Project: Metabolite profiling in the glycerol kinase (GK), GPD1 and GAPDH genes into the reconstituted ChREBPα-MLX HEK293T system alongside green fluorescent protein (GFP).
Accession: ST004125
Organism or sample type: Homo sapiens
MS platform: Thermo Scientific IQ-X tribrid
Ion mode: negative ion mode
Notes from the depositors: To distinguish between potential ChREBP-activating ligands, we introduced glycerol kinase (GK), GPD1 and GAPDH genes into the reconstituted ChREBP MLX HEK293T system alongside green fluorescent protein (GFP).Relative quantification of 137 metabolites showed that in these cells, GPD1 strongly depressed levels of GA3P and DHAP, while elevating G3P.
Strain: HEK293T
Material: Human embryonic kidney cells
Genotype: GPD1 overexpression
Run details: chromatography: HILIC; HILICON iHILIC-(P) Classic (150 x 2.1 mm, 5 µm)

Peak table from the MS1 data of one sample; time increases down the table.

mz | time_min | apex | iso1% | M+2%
535.948 | 9.45 | 1.3e5 | 37 | -
625.934 | 9.45 | 1.1e5 | 26 | 18
74.994 | 9.45 | 1.1e5 | - | -
308.491 | 9.45 | 8.1e4 | 22 | -
524.962 | 9.45 | 7.8e4 | - | -
538.943 | 9.45 | 6.9e4 | 57 | -
563.934 | 9.45 | 6.4e4 | 24 | 31
565.913 | 9.45 | 5.2e4 | 23 | 22
546.934 | 9.45 | 4.2e4 | 46 | -
115.059 | 9.45 | 4.0e4 | - | -
278.872 | 9.45 | 3.5e4 | - | -
617.989 | 9.45 | 3.3e4 | 33 | -
126.499 | 9.45 | 2.7e4 | - | -
565.960 | 9.45 | 2.6e4 | 32 | -
549.939 | 9.45 | 2.5e4 | - | -
547.934 | 9.45 | 2.3e4 | - | -
311.469 | 9.45 | 2.3e4 | - | -
283.264 | 9.45 | 2.2e4 | - | -
830.444 | 9.45 | 2.1e4 | - | -
574.959 | 9.45 | 2.0e4 | 33 | -
274.460 | 9.45 | 1.9e4 | - | -
181.072 | 9.45 | 1.9e4 | - | -
586.941 | 9.45 | 1.9e4 | - | -
131.992 | 9.45 | 1.9e4 | - | -
638.005 | 9.45 | 1.8e4 | - | -
252.992 | 9.45 | 1.7e4 | - | -
325.582 | 9.45 | 1.5e4 | - | -
545.968 | 9.48 | 2.3e5 | 28 | 30
281.464 | 9.48 | 1.6e5 | 21 | -
116.072 | 9.48 | 1.4e5 | - | -
770.470 | 9.48 | 1.4e5 | 56 | -
792.440 | 9.48 | 1.3e5 | 77 | -
543.939 | 9.48 | 1.2e5 | 17 | 10
252.490 | 9.48 | 1.2e5 | - | -
90.971 | 9.48 | 1.1e5 | - | -
264.976 | 9.48 | 1.1e5 | 27 | -
271.464 | 9.48 | 1.1e5 | - | -
293.486 | 9.48 | 9.7e4 | 23 | -
567.937 | 9.48 | 8.4e4 | 34 | 26
282.462 | 9.48 | 6.2e4 | 21 | -
